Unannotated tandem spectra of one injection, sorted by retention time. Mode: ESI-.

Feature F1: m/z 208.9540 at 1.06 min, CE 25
{208.953, 100} {180.958, 97} {162.948, 50} {96.969, 25}
{89.024, 22} {76.338, 21} {92.927, 20} {100.903, 18}
{136.932, 17} {109.292, 16} {188.173, 15}

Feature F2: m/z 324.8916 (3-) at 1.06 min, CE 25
{104.953, 100} {265.148, 69} {102.956, 29} {157.012, 19}
{279.111, 17} {112.985, 17} {831.779, 14} {729.995, 14}
{500.775, 14} {698.614, 14} {97.729, 13} {127.755, 13}

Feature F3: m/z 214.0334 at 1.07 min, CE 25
{154.062, 100} {146.045, 71} {140.011, 52} {168.066, 26}
{168.028, 21} {152.996, 17} {155.838, 13} {180.030, 12}
{146.981, 11}

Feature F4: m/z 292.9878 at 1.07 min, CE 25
{236.106, 100} {221.155, 71} {220.147, 17} {89.024, 11}
{193.160, 9} {157.012, 8} {249.187, 4} {156.895, 4}
{112.985, 3}

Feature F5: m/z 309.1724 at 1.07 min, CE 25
{104.953, 100} {309.173, 34} {112.985, 23} {89.024, 22}
{174.956, 20} {157.012, 18} {214.959, 17} {99.008, 17}
{179.108, 16} {209.155, 13} {178.950, 9} {183.139, 8}
{249.916, 8} {92.927, 7}

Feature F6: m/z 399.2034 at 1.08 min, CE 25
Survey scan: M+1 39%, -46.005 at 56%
{214.424, 100} {94.924, 90} {214.403, 90} {387.107, 69}
{295.706, 64} {104.721, 62} {77.409, 50}

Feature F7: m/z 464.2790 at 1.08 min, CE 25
{260.047, 100} {89.024, 95} {174.957, 93} {102.956, 33}
{398.330, 33} {92.927, 32} {217.873, 32} {219.770, 32}
{85.996, 27}

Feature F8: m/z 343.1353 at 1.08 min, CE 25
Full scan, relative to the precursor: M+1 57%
{174.956, 100} {135.045, 62} {223.078, 53} {206.917, 53}
{215.782, 48} {138.928, 40} {112.985, 28} {202.049, 27}
{138.873, 27} {92.089, 27} {84.986, 26}

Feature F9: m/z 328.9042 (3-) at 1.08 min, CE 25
{197.060, 100} {241.051, 99} {285.041, 91} {174.955, 66}
{146.923, 36} {192.929, 31} {102.956, 28} {90.933, 22}
{92.927, 21} {167.750, 17} {265.212, 16} {725.385, 15}
{284.511, 14} {261.045, 14}

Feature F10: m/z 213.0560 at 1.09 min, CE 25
{213.055, 100} {145.099, 22} {128.959, 14} {207.200, 13}
{132.867, 11} {126.019, 11}

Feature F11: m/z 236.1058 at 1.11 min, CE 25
{236.106, 100} {79.939, 47} {132.048, 36} {188.111, 14}
{168.028, 10} {192.116, 7} {103.919, 5} {218.095, 3}
{204.107, 3} {146.938, 2} {87.924, 1} {172.134, 1}
{123.945, 1} {189.993, 1}

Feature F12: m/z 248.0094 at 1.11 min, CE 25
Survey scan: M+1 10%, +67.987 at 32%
{180.066, 100} {202.003, 86} {146.961, 36} {202.048, 25}
{248.010, 13} {118.050, 10} {203.983, 10} {175.986, 4}
{112.985, 3}

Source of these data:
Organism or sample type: Homo sapiens
Instrument: ABI Sciex 6600 TripleTOF
Preparation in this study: Cells washed with PBS, extracted with cold methanol/acetonitrile (1:1), dried, redissolved in acetonitrile/water; HILIC (BEH Amide) with ammonium acetate/hydroxide and acetonitrile gradient; AB Sciex 6600 TripleTOF, positive and negative modes.
Genotype: circLARP2 knockout
Strain: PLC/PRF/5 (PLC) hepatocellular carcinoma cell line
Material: Cultured cells
This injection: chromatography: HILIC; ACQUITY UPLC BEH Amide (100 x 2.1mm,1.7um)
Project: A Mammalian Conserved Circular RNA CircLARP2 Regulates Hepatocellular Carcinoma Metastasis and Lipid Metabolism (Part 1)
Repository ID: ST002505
